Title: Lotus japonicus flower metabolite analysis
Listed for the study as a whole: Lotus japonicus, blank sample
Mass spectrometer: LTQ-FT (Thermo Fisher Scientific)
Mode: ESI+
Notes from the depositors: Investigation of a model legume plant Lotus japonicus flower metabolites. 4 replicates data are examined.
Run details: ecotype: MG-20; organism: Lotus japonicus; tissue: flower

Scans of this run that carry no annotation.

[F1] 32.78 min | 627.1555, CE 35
303.075 <100>
464.908 <17>

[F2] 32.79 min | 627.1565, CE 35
303.075 <100>
464.889 <15>

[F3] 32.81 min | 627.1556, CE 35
303.090 <100>
464.965 <16>

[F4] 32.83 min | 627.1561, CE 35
303.059 <100>
464.895 <15>

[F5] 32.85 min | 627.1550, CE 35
303.083 <100>
464.927 <16>

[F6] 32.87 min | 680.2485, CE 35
193.168 <4>
322.133 <34>
323.096 <4>
341.091 <7>
353.101 <44>
354.195 <6>
371.043 <32>
393.119 <9>
411.073 <6>
470.127 <6>
482.122 <44>
483.178 <8>
499.980 <100>
501.076 <17>
550.963 <22>
552.014 <5>
661.977 <43>
662.971 <12>

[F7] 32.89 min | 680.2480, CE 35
193.093 <5>
322.109 <38>
323.217 <5>
341.167 <5>
353.151 <48>
354.132 <10>
359.030 <4>
371.010 <36>
372.105 <5>
393.088 <9>
411.157 <7>
470.155 <4>
482.097 <49>
483.211 <6>
500.022 <100>
501.159 <20>
551.007 <24>
552.047 <7>
662.003 <52>
663.180 <12>

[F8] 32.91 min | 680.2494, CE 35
193.018 <5>
322.082 <36>
323.011 <5>
341.176 <5>
353.098 <45>
354.093 <7>
371.023 <38>
393.195 <10>
411.068 <7>
469.975 <6>
482.050 <48>
483.110 <10>
500.088 <100>
501.096 <22>
517.146 <4>
550.889 <26>
551.956 <7>
661.993 <46>
663.077 <12>

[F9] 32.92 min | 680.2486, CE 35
193.142 <5>
322.148 <32>
323.215 <5>
341.108 <8>
353.077 <39>
354.205 <8>
371.003 <32>
372.138 <4>
393.107 <9>
411.181 <4>
470.096 <6>
482.101 <43>
483.090 <9>
499.992 <100>
501.113 <14>
550.994 <24>
552.041 <5>
661.997 <41>
663.060 <13>

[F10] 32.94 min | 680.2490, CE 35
322.223 <36>
323.267 <6>
341.110 <5>
353.103 <43>
354.156 <7>
359.025 <5>
371.044 <29>
372.003 <5>
393.118 <8>
470.156 <7>
482.106 <41>
483.114 <6>
499.999 <100>
501.098 <15>
551.005 <22>
662.011 <51>
663.002 <12>

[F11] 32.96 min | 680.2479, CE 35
322.117 <29>
323.076 <6>
341.151 <5>
353.126 <41>
354.076 <7>
371.096 <30>
393.162 <8>
411.178 <4>
470.079 <5>
482.067 <38>
483.187 <6>
500.044 <100>
501.017 <19>
517.096 <5>
550.941 <21>
551.923 <4>
661.993 <39>
663.134 <10>

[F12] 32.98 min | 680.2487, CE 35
193.081 <4>
322.123 <32>
323.208 <6>
341.147 <6>
353.156 <44>
354.251 <5>
358.975 <5>
371.005 <34>
393.081 <9>
411.091 <4>
470.102 <5>
482.090 <47>
483.136 <9>
500.050 <100>
501.152 <15>
516.137 <8>
517.173 <8>
519.288 <7>
550.907 <23>
552.015 <6>
662.029 <44>
663.194 <12>

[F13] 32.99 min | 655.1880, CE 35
331.166 <92>
492.973 <100>

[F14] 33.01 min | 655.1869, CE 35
331.116 <100>
492.901 <100>

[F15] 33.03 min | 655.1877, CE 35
331.115 <97>
492.878 <100>

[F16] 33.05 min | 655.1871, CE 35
331.138 <92>
492.896 <100>

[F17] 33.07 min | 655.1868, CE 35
331.096 <94>
492.940 <100>

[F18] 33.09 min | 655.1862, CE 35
331.086 <91>
492.921 <100>

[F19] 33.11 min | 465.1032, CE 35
303.093 <100>
304.033 <5>

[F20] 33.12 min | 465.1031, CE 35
303.067 <100>

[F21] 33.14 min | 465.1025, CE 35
303.109 <100>

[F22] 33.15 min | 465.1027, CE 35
303.085 <100>
304.071 <5>

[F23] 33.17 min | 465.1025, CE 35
303.060 <100>
304.062 <5>

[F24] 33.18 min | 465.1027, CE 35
303.083 <100>

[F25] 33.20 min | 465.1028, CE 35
303.056 <100>

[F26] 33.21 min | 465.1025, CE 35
303.063 <100>

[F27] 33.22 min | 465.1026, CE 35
303.108 <100>
304.040 <6>

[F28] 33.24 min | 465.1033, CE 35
303.088 <100>
304.037 <5>

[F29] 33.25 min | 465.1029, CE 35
303.083 <100>

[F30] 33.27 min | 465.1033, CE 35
303.046 <100>
304.075 <5>
